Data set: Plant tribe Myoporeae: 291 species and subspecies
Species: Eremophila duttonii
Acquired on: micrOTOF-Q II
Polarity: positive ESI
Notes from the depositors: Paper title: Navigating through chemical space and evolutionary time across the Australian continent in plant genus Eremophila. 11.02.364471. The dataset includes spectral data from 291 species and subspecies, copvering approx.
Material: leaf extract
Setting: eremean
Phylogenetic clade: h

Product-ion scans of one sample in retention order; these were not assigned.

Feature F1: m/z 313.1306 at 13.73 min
69.0694 37.4
83.0134 23.1
95.0851 22.3
159.0452 22.7
173.0609 32.7
174.0605 10.0
211.0746 8.9
213.0539 28.0
214.0599 10.2
217.0494 100.0
218.0531 11.3
219.0648 12.2
227.0695 21.0
229.0909 12.5
231.0657 41.4
239.0649 34.2
243.0653 14.0
245.0793 13.4
253.1238 12.3
254.1254 8.9
257.0800 33.4
295.1298 24.9

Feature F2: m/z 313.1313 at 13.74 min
69.0690 38.1
83.0123 16.4
83.0824 8.8
95.0878 22.3
159.0452 13.7
173.0573 32.6
203.0692 9.6
211.0738 9.0
213.0535 30.5
215.0677 12.2
217.0508 100.0
218.0559 14.4
219.0609 7.3
227.0712 20.5
229.1138 6.8
231.0663 28.2
232.0633 8.0
239.0726 13.1
243.0690 18.7
253.1214 14.4
257.0847 32.7
295.1318 17.2

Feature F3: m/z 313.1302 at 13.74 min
69.0689 27.6
83.0119 17.2
95.0852 21.7
159.0431 18.3
173.0595 35.3
203.0682 10.0
211.0780 8.2
213.0525 25.6
215.0668 11.9
217.0489 100.0
218.0520 15.4
219.0622 10.0
227.0706 16.4
229.0835 11.0
231.0663 29.4
239.0686 22.2
243.0638 22.6
253.1124 15.8
257.0804 31.0
258.0833 7.0
267.1313 7.5
295.1360 13.0

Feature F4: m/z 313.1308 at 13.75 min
69.0694 32.7
83.0122 23.9
83.0869 9.2
95.0855 20.7
159.0459 20.8
173.0586 37.4
203.0689 10.4
213.0533 32.4
214.0551 8.5
215.0665 10.3
217.0494 100.0
218.0541 14.4
227.0696 17.5
229.0484 8.7
229.0856 9.0
231.0663 32.3
239.0726 22.1
243.0634 27.1
253.1237 17.1
257.0820 32.1
267.1390 11.3
295.1303 13.3

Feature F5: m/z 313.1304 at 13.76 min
69.0693 37.1
83.0125 21.1
95.0859 20.9
159.0425 21.8
173.0589 39.4
197.0588 8.5
203.0692 9.4
211.0771 9.4
213.0544 23.2
215.0680 10.1
217.0489 100.0
218.0527 13.6
219.0620 7.8
227.0672 19.8
229.0838 10.9
231.0634 33.0
239.0685 22.5
243.0650 25.3
245.0779 7.2
253.1193 19.2
257.0811 36.1
295.1325 10.7

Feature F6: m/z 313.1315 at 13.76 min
69.0695 39.3
83.0121 18.1
95.0867 21.8
159.0445 19.0
173.0592 37.6
203.0696 11.9
211.0747 13.6
213.0549 23.9
215.0667 14.9
217.0497 100.0
218.0549 16.0
227.0709 18.1
229.0512 11.4
230.0528 9.1
231.0649 30.9
239.0716 20.1
243.0659 26.5
245.0808 10.8
253.1216 14.8
257.0822 30.4
267.1371 9.7
295.1337 15.2

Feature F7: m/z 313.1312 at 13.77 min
69.0696 33.0
83.0123 18.8
95.0854 25.0
159.0429 20.2
173.0591 31.5
203.0705 9.7
211.0736 10.1
213.0549 32.2
215.0704 13.0
217.0496 100.0
218.0520 12.5
219.0629 7.9
227.0697 19.1
229.0823 10.2
231.0650 30.3
239.0695 25.1
243.0625 34.5
245.0784 8.7
253.1208 22.1
257.0787 35.5
267.1375 8.0
295.1301 13.8

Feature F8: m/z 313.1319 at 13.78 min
69.0695 34.4
83.0133 18.2
95.0857 25.0
159.0442 20.1
173.0601 26.5
203.0683 8.8
211.0735 9.0
213.0545 26.8
215.0655 15.1
217.0496 100.0
218.0524 15.6
227.0695 17.9
229.0477 8.9
229.0820 11.8
231.0636 35.1
239.0713 16.3
243.0643 29.7
244.0683 7.0
253.1226 15.6
257.0810 31.9
267.1357 9.2
295.1324 16.8

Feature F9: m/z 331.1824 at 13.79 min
95.0869 13.7
109.1003 100.0
110.1009 11.1
177.0512 14.2
187.0750 11.0
205.0852 14.5
211.0701 11.9
211.1168 11.2
227.0560 13.0
228.0837 11.3
229.1094 11.8
237.1438 11.2
239.1060 30.3
241.1318 12.6
243.1010 16.3
244.1085 10.9
265.1600 12.5
285.1731 13.1
295.1790 11.1
313.1824 36.8
314.1925 10.8
331.1861 24.5

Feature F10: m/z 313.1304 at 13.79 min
69.0688 38.9
83.0129 17.3
83.0860 9.7
95.0850 31.1
159.0449 25.6
173.0596 44.6
203.0702 10.5
211.0772 10.1
213.0558 30.2
215.0674 12.8
217.0483 100.0
218.0530 10.8
227.0713 20.0
229.0842 15.1
231.0632 34.6
239.0700 27.2
243.0662 29.5
245.0802 11.3
253.1217 17.1
257.0780 38.9
267.1392 10.2
295.1324 13.2

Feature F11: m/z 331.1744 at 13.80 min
67.0548 22.3
81.0686 18.5
109.1001 100.0
123.1161 11.2
139.1139 16.5
196.1112 10.9
199.0674 11.2
201.0876 9.9
205.0837 19.4
211.1077 13.4
213.0823 12.1
227.0567 12.6
229.0926 14.5
229.1216 12.0
235.1145 10.8
239.1062 37.5
243.1070 13.4
267.1706 14.6
285.1819 10.8
295.1650 12.9
313.1801 46.5
314.2051 17.0

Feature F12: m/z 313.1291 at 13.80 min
69.0695 35.5
83.0118 19.1
95.0871 18.8
159.0443 23.9
173.0594 29.0
197.0566 7.4
203.0700 11.9
211.0753 12.4
213.0550 28.2
214.0527 7.2
215.0674 9.8
217.0492 100.0
218.0542 13.6
227.0706 21.1
229.0802 10.6
231.0648 30.0
239.0693 30.0
240.0697 8.1
243.0627 20.7
253.1196 15.1
257.0791 26.7
295.1313 14.6

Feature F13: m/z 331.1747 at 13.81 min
81.0679 14.4
109.1014 100.0
171.0989 14.4
187.0730 18.5
199.0804 13.2
201.0892 16.8
205.0869 16.9
209.0980 11.5
213.0872 12.4
215.1027 12.6
217.0832 12.7
217.1226 13.1
225.1178 13.6
227.0582 14.1
227.1080 17.9
229.0898 20.8
229.1188 15.0
239.1036 45.7
244.1003 11.5
245.1190 11.7
295.1705 23.2
313.1778 52.2

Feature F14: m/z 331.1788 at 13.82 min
67.0565 11.0
69.0681 15.4
107.0842 11.6
109.0997 100.0
110.1039 10.9
121.0985 22.5
139.1079 18.7
159.0760 10.7
187.0735 14.5
205.0889 15.1
213.0994 12.9
225.0956 13.7
227.0519 19.3
227.1051 12.0
228.0771 13.2
229.0890 18.5
239.1034 36.5
243.0960 11.4
253.1165 12.3
265.1601 13.5
295.1674 20.9
313.1790 35.7

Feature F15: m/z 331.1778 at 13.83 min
67.0543 12.1
69.0672 9.9
81.0667 7.6
95.0833 14.8
109.1007 100.0
139.1119 10.0
175.0732 10.0
187.0776 18.7
205.0841 21.5
211.1126 8.7
215.0983 10.7
217.0901 8.1
229.0974 13.0
239.1157 13.0
243.1020 7.3
253.1117 8.7
261.1094 7.8
265.1558 7.8
285.1742 10.2
295.1658 9.9
298.1708 9.9
313.1825 21.0

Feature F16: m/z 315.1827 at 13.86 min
69.0687 22.6
171.0766 15.1
195.1179 35.4
211.1097 30.3
213.1246 30.5
217.0542 16.1
223.1129 67.7
224.1219 15.2
227.1043 24.5
229.1209 36.1
231.0636 16.0
241.1207 84.9
242.1278 36.5
243.1329 23.3
255.1391 21.6
259.1335 45.7
260.1402 100.0
261.1475 31.3
273.1475 17.7
285.1838 13.7
297.1803 34.2
298.1940 15.6

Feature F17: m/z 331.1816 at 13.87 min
67.0540 10.4
68.0573 4.9
69.0714 4.6
81.0675 6.1
109.1004 100.0
153.0511 5.3
159.0792 5.9
175.0765 4.2
187.0741 10.8
201.0953 6.9
205.0882 25.1
206.0884 4.2
211.1066 8.5
217.0885 5.8
229.0850 19.1
231.0993 10.1
235.1039 4.2
239.1068 6.1
243.1026 6.8
257.1148 5.2
295.1658 5.6
313.1752 14.2

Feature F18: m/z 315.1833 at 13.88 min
69.0691 11.5
181.0945 12.4
195.1176 14.6
201.0889 10.7
211.1104 20.8
213.1251 17.8
223.1102 43.9
224.1113 14.5
227.1028 18.1
229.1216 25.1
237.1261 10.6
241.1198 72.9
242.1276 32.0
243.1342 19.2
255.1377 14.1
259.1320 44.8
260.1388 100.0
261.1436 23.4
269.1805 10.9
273.1464 14.2
285.1842 11.2
297.1807 17.5

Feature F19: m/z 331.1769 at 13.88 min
67.0538 22.2
69.0683 5.7
81.0689 8.1
83.0850 6.4
107.0848 4.2
109.1008 100.0
110.1048 12.9
159.0824 8.2
175.0772 6.3
187.0784 9.9
199.0998 4.9
205.0864 19.5
211.1115 7.6
213.0903 6.8
229.0888 7.6
230.0872 5.5
231.0995 6.5
239.1051 5.5
243.1006 7.3
285.1863 4.7
313.1809 15.3
315.1898 4.8

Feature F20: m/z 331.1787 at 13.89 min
67.0535 17.3
81.0708 7.7
107.0844 6.2
109.1017 100.0
110.1025 14.6
159.0816 4.1
175.0746 4.8
187.0791 10.5
201.0938 4.6
205.0867 19.3
211.1104 4.5
213.0901 4.3
217.0826 6.4
228.0809 5.7
229.0857 7.4
230.0921 4.3
231.0999 8.6
239.1179 4.6
243.0986 6.5
245.1174 5.0
257.1174 4.7
313.1795 14.3

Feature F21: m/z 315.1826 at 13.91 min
195.1152 14.4
209.0956 8.0
209.1313 6.4
211.1121 15.8
213.0893 5.7
213.1250 12.1
223.1109 36.9
224.1150 9.9
225.1233 5.9
227.1076 13.7
228.1125 5.4
229.1207 27.7
241.1212 66.6
242.1274 32.7
243.1355 11.5
255.1364 12.8
259.1325 35.9
260.1393 100.0
261.1462 19.7
273.1460 13.6
285.1831 9.5
297.1840 16.4

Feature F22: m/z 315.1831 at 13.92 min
195.1160 14.5
209.0960 7.0
209.1288 5.6
211.1106 18.2
213.1279 13.8
223.1116 38.4
224.1152 8.6
225.1260 6.5
226.0963 6.2
227.1044 13.9
229.1210 26.9
241.1222 69.4
242.1280 32.5
243.1349 11.2
255.1390 12.1
259.1327 37.4
260.1401 100.0
261.1443 18.0
269.1910 5.4
273.1472 11.1
285.1843 10.1
297.1841 17.4

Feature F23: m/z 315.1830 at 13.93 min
195.1162 12.9
209.0954 8.0
211.1115 16.1
213.1272 13.3
223.1123 42.0
224.1148 9.4
225.1262 6.0
226.0978 6.5
227.1058 13.2
228.1111 5.9
229.1225 25.8
241.1223 71.3
242.1288 32.4
243.1360 11.4
255.1384 12.9
259.1330 40.6
260.1404 100.0
261.1439 19.2
269.1885 6.1
273.1497 14.0
285.1871 8.8
297.1856 18.2

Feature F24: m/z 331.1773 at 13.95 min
67.0539 15.2
81.0694 7.2
83.0848 5.2
109.1006 100.0
110.1041 8.5
159.0795 7.5
187.0755 10.9
205.0845 16.0
217.0847 5.1
229.0841 11.9
231.1003 5.2
243.1003 5.3
245.1154 5.0
257.1168 4.0
313.1790 13.2

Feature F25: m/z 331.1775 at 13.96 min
67.0540 15.5
81.0703 7.5
83.0847 5.8
109.1008 100.0
110.1044 8.7
159.0785 6.0
187.0769 9.4
205.0858 17.7
225.0909 4.6
229.0836 12.1
231.1003 6.8
243.1028 8.1
257.1140 4.1
261.1134 4.4
313.1791 13.6
314.1823 4.7

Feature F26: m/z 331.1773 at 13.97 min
67.0537 16.2
69.0693 4.6
81.0696 6.4
83.0847 5.7
109.1010 100.0
110.1048 6.8
159.0801 6.1
187.0742 9.0
205.0850 15.9
211.0717 4.3
217.0848 6.1
225.0902 4.4
229.0862 11.0
231.0996 4.5
243.1004 6.9
261.1106 4.3
313.1791 14.6

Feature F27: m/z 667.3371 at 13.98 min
315.2024 5.3
337.1706 22.9
337.2152 8.3
353.1685 100.0
354.1777 28.3
508.2419 4.2
508.7623 7.4
509.2433 6.7
509.7540 5.7

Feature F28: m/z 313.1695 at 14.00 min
181.0993 5.3
195.1151 13.0
209.0971 8.4
211.1121 13.8
213.1274 19.2
215.1056 8.0
223.1111 33.9
225.1247 6.8
227.1074 13.9
229.1236 20.4
240.1134 5.9
241.1219 65.8
242.1311 20.0
243.1354 5.6
255.1366 12.4
259.1311 44.5
260.1403 100.0
269.1885 6.6
273.1503 13.6
279.1710 5.8
285.1827 7.1
297.1818 17.7

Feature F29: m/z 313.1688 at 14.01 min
195.1139 17.3
205.0872 9.0
209.0939 10.8
211.1132 21.8
213.1271 13.7
223.1112 39.5
226.1011 8.1
227.1091 20.6
229.1202 25.4
237.1230 7.8
240.1117 7.5
241.1227 61.3
242.1300 23.6
243.1023 9.9
243.1331 9.6
255.1404 10.8
259.1352 41.0
260.1407 100.0
261.1405 9.8
273.1476 14.2
285.1837 10.6
297.1823 19.7

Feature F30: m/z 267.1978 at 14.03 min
143.0849 8.7
145.0996 5.1
146.1348 5.3
155.0857 26.9
156.0954 13.5
157.0983 13.2
159.1150 7.6
168.0964 5.4
169.0998 100.0
170.1063 12.0
171.1091 7.6
173.1327 8.9
183.1162 26.8
184.1209 5.6
185.1326 5.0
196.1262 5.7
197.1308 37.6
199.1480 9.2
211.1474 74.3
212.1518 12.4
225.1578 11.3
226.1724 6.3

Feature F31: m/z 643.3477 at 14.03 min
205.0851 5.1
221.0788 6.0
311.1611 10.1
313.1779 100.0
314.1821 22.9
315.1990 6.0
329.1779 17.4
330.1732 6.4

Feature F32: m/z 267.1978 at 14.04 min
143.0863 8.5
155.0858 27.0
156.0916 8.0
157.0987 10.9
159.1145 8.0
169.1020 100.0
170.1131 12.4
171.1109 7.7
173.1319 5.8
182.1097 9.9
183.1155 20.6
183.1723 5.5
185.1298 5.6
196.1201 12.1
197.1312 34.2
198.1368 8.6
199.1523 5.7
211.1496 53.1
212.1552 13.6
224.1577 5.8
225.1674 12.4
226.1648 5.8

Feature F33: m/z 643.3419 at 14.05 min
311.1635 6.4
313.1801 100.0
313.2784 5.9
314.1844 29.2
315.1987 4.4
329.1718 16.7

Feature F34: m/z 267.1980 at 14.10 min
69.0702 6.1
142.0749 6.3
143.0834 6.0
155.0858 23.0
157.1006 10.4
159.1120 5.7
169.1007 100.0
170.1053 8.8
171.1135 12.5
181.0973 6.9
182.1142 7.2
183.1185 19.7
184.1253 5.4
195.1113 6.0
196.1257 10.0
197.1309 34.2
198.1378 7.1
199.1456 7.5
211.1497 60.8
212.1531 7.8
225.1603 12.3
239.1764 6.9

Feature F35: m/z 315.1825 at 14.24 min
69.0699 10.5
83.0827 5.3
137.0587 8.2
171.0785 6.7
177.0883 12.3
189.0907 8.6
191.1029 6.2
195.1162 31.9
196.1217 6.0
201.0908 5.5
213.0909 9.3
213.1261 8.3
215.1065 6.4
223.1107 55.4
224.1101 13.3
226.1011 7.2
241.1218 100.0
242.1255 24.8
243.1352 10.7
259.1355 5.3
260.1375 6.1
297.1815 5.5

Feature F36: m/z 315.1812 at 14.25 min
69.0690 9.0
137.0558 6.8
171.0816 6.5
177.0907 7.5
187.0765 4.9
195.1174 28.0
196.1220 6.9
201.0949 6.7
211.0747 4.6
213.0932 5.8
213.1261 9.5
215.1066 4.3
223.1136 48.7
224.1163 12.1
226.1011 8.3
227.1052 6.4
241.1229 100.0
242.1251 23.7
243.1310 5.0
259.1361 4.8
260.1436 4.8
297.1827 4.7

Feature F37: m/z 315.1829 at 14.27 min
69.0697 4.4
177.0908 9.1
189.0889 6.6
191.1041 4.1
195.1161 48.9
196.1181 10.9
211.0745 4.1
213.0922 9.4
213.1220 8.8
215.1047 6.1
223.1116 63.9
224.1170 9.6
226.0959 10.3
227.1091 4.0
228.1160 5.4
229.1209 5.3
241.1219 100.0
242.1250 22.9
243.1351 5.2

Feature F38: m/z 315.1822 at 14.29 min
171.0725 4.3
177.0915 5.5
189.0896 4.1
191.1032 4.2
195.1160 31.7
196.1187 5.6
197.0958 4.1
213.0890 7.3
213.1248 4.1
223.1119 47.5
224.1137 12.2
226.0986 5.8
229.1279 5.1
241.1208 100.0
242.1229 17.9
243.1356 5.4
297.1776 4.1

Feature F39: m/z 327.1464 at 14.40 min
69.0698 20.3
83.0123 40.7
95.0852 11.4
203.0673 6.9
227.0701 22.3
229.0878 7.0
231.0653 100.0
232.0692 12.9
241.0859 19.9
243.0670 7.6
243.0977 8.7
244.0739 7.9
245.0809 34.8
246.0829 7.3
253.0857 12.5
257.0803 25.4
258.0853 6.6
259.0971 7.6
267.1369 13.4
271.0974 28.0
281.1523 9.1
309.1487 14.0

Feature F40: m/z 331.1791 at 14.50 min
67.0531 11.4
69.0695 12.2
81.0688 14.4
91.0543 11.1
107.0860 100.0
108.0955 18.8
109.0998 55.7
121.0629 9.9
157.0636 9.0
159.0811 16.3
163.0731 9.0
187.0767 27.5
205.0857 13.9
207.1011 13.5
226.1275 11.3
243.0981 17.6
243.1359 9.5
245.1178 12.9
285.1901 9.0
287.2014 9.2
313.1827 19.2
315.1925 36.6

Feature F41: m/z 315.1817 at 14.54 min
69.0700 14.5
83.0850 44.5
189.0917 9.6
195.1154 33.3
196.1190 8.4
197.0970 15.8
209.0945 15.9
213.0880 20.6
215.1052 41.2
223.1124 61.0
224.1148 13.7
226.0966 12.1
227.1055 25.4
228.1142 73.6
229.1198 34.2
241.1227 100.0
242.1261 27.7
246.1255 10.5
255.1377 21.3
279.1770 11.0
297.1836 66.7
298.1826 18.6

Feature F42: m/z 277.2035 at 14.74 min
67.0536 14.7
69.0693 8.6
77.0370 21.6
79.0535 96.0
80.0580 10.2
81.0697 28.7
83.0856 9.1
91.0553 16.4
93.0697 100.0
94.0728 8.3
95.0870 16.3
97.1005 9.7
105.0722 7.9
107.0837 30.9
109.0981 13.1
119.0858 9.8
121.1015 39.6
131.0846 12.0
133.1035 8.1
135.1153 42.0
136.1174 5.8
147.1181 9.0

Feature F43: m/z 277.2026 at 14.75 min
67.0550 8.6
69.0684 12.9
77.0380 10.4
79.0536 56.1
80.0561 6.4
81.0684 28.4
83.0835 8.2
91.0559 26.7
93.0711 100.0
94.0716 10.5
95.0512 5.8
95.0851 25.0
105.0703 8.3
107.0859 59.1
109.1006 7.4
119.0870 18.2
121.1001 26.4
133.1028 8.7
135.1137 29.7
145.0971 5.7
147.1300 7.5
149.1316 6.7

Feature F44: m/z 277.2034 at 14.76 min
67.0530 12.2
69.0696 8.7
77.0404 8.0
79.0535 59.8
80.0640 5.8
81.0688 19.2
83.0848 6.0
91.0563 27.1
93.0704 100.0
95.0841 11.8
105.0683 12.6
107.0848 64.8
108.0900 5.5
109.1037 11.5
119.0835 6.6
121.1015 37.5
133.1001 13.1
135.1156 18.9
137.0576 5.4
148.1111 6.6
149.1325 7.4
194.1472 5.4

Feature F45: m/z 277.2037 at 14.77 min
67.0529 25.7
69.0684 18.9
77.0359 10.5
79.0537 89.7
80.0548 11.5
81.0705 30.6
83.0860 8.0
91.0561 22.2
93.0689 100.0
95.0845 18.3
105.0728 13.8
107.0847 42.1
108.0892 10.6
109.1029 14.7
119.0876 10.6
121.1028 41.2
122.1073 5.5
131.0839 5.9
133.1017 9.0
135.1162 29.3
143.0838 5.7
149.1352 7.3

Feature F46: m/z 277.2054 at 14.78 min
67.0532 13.6
77.0391 10.6
79.0536 48.5
80.0554 4.8
81.0689 20.3
83.0849 7.9
91.0541 15.2
92.0570 5.1
93.0696 100.0
94.0779 6.5
95.0884 6.4
105.0696 16.5
107.0845 33.8
109.0979 11.6
119.0874 6.9
121.1035 19.5
133.1050 5.9
135.1162 16.7
145.1020 8.7
147.1149 6.0
149.1345 5.5
215.0947 6.2

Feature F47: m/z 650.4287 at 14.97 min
109.1013 8.0
175.0744 8.7
176.0763 4.6
189.0986 6.7
191.1034 4.8
193.0835 4.5
207.1028 4.0
243.1391 22.6
257.1494 4.5
261.1539 6.2
297.1787 7.0
299.1996 90.6
300.2004 21.3
315.2005 11.3
316.1980 4.5
317.2087 100.0
318.2094 16.9
334.2278 5.3
335.1810 5.0
337.1687 5.9
437.2420 4.5

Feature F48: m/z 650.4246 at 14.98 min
123.1184 4.8
175.0758 5.7
177.0807 5.5
189.0873 5.3
191.1002 4.3
193.0822 5.3
243.1387 8.5
261.1466 6.8
298.1860 5.7
299.1993 81.6
300.2087 24.5
316.2521 6.8
317.2095 100.0
318.2150 24.8
337.1720 7.8

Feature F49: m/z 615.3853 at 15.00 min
109.1001 7.3
123.1212 6.5
149.1244 4.6
151.0759 14.6
175.0775 5.8
189.0918 22.9
190.0957 5.2
191.1074 5.4
202.1249 4.0
203.1070 13.6
215.1042 9.8
217.1259 6.3
229.1254 5.2
243.1388 24.3
247.1308 4.0
257.1525 13.6
297.1848 6.6
299.2021 100.0
300.1999 29.9
301.2109 5.8
315.1925 19.3
317.2154 14.1

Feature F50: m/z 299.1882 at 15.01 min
69.0691 37.5
81.0693 34.3
95.0846 17.2
109.0997 20.2
137.0599 21.7
149.0598 35.2
159.0813 14.2
161.0597 61.1
161.0953 38.7
175.0753 13.7
187.0765 28.7
188.0792 12.8
189.0915 100.0
190.0956 13.6
201.0901 24.0
203.1057 26.0
215.1055 22.7
217.1216 24.4
229.1224 15.8
243.1363 65.9
244.1409 16.3
257.1553 18.8

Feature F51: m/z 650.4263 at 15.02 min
175.0739 8.1
189.0907 5.4
207.1019 4.7
243.1378 14.6
261.1495 7.7
299.1996 91.4
300.2036 19.3
317.2113 100.0
318.2151 20.9

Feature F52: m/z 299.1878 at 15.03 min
69.0690 30.9
81.0692 31.8
95.0861 14.0
109.1008 12.1
121.0653 11.0
137.0589 20.7
149.0587 40.0
159.0807 11.9
161.0585 58.0
161.0936 35.6
175.0746 13.1
187.0754 33.1
189.0907 100.0
190.0954 13.9
201.0897 21.8
203.1056 15.6
215.1066 21.6
217.1223 16.8
229.1198 15.2
243.1372 65.1
244.1431 12.3
257.1545 19.5

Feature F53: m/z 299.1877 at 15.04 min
69.0697 31.3
81.0693 30.6
95.0851 13.5
109.1006 12.2
121.0648 12.5
137.0596 19.8
149.0598 40.6
159.0810 12.2
161.0596 59.2
161.0929 31.7
175.0756 14.6
187.0748 32.3
189.0906 100.0
190.0944 11.7
201.0900 21.7
203.1051 14.2
215.1064 22.1
217.1209 18.3
229.1227 15.4
243.1370 72.9
244.1413 13.1
257.1535 20.2

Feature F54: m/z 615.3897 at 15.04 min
109.1023 6.1
137.0598 4.7
161.0592 4.3
175.0777 4.1
189.0904 21.6
203.1067 8.5
215.1057 4.4
243.1376 12.4
257.1519 11.0
297.1856 5.4
299.1999 100.0
300.2028 20.4
315.1942 12.0
317.2093 8.4

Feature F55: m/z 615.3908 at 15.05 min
109.1012 5.3
137.0591 4.2
175.0764 4.6
189.0913 24.9
191.1043 4.7
203.1069 7.6
243.1395 12.8
257.1531 10.9
297.1859 5.3
299.2006 100.0
300.2044 21.0
315.1949 12.9
317.2106 8.2

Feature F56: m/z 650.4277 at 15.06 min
175.0740 8.7
189.0881 4.6
243.1359 15.6
261.1478 5.1
299.2007 89.2
300.2036 17.9
317.2110 100.0
318.2140 19.7

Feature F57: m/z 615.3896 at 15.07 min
109.0997 6.8
137.0594 4.2
161.0601 4.1
175.0741 4.6
189.0906 25.0
191.1052 5.0
203.1061 8.9
215.1057 4.1
229.1220 4.2
243.1362 14.4
257.1530 10.3
297.1866 5.4
299.1994 100.0
300.2036 21.3
315.1943 12.2
317.2107 7.7

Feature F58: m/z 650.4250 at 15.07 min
175.0767 6.2
189.0927 4.6
207.1025 4.3
243.1367 17.1
261.1481 5.9
299.1999 91.4
300.2047 18.9
317.2106 100.0
318.2140 18.8

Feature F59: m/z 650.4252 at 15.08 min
175.0744 5.9
189.0914 4.3
243.1394 13.2
261.1494 6.0
299.1996 87.5
300.2023 18.0
317.2111 100.0
318.2143 20.1

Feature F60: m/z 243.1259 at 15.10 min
155.0843 31.1
157.1029 25.3
161.0603 20.0
168.0917 24.5
169.1018 51.7
171.0750 23.5
173.0928 28.6
182.1078 41.6
183.1137 24.2
187.0773 26.2
195.0818 21.7
197.0963 19.5
197.1331 69.4
201.0899 71.5
207.1178 21.5
210.1011 23.7
213.0938 19.4
213.1245 24.3
214.0955 29.3
215.1443 47.7
225.1257 41.4
228.1137 100.0

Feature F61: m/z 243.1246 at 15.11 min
155.0867 13.7
161.0585 15.7
169.0981 25.3
171.0858 11.7
173.0947 31.1
182.1088 34.7
183.1196 11.2
187.0766 24.3
188.0822 15.0
196.0849 12.1
197.1299 45.3
198.1371 11.4
199.0833 11.9
201.0908 58.4
202.1072 11.9
207.1144 13.2
210.1064 13.6
213.1269 30.9
214.0961 27.8
215.1388 43.7
225.1269 26.5
228.1148 100.0

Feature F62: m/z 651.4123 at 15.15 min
175.0750 8.0
189.0901 5.3
207.1014 4.2
243.1370 13.6
261.1492 6.1
299.1995 92.4
300.2040 17.1
317.2108 100.0
318.2148 21.2

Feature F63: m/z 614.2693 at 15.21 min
109.0995 6.4
137.0583 4.8
151.0760 28.1
152.0783 4.8
161.0562 7.1
177.0871 4.7
189.0894 25.9
191.1084 5.4
203.1053 11.2
217.1164 4.1
229.1196 5.0
243.1351 14.2
257.1535 11.9
297.1822 4.9
299.2007 100.0
300.2039 16.4
315.1919 11.7
316.1946 4.2
317.2144 12.1
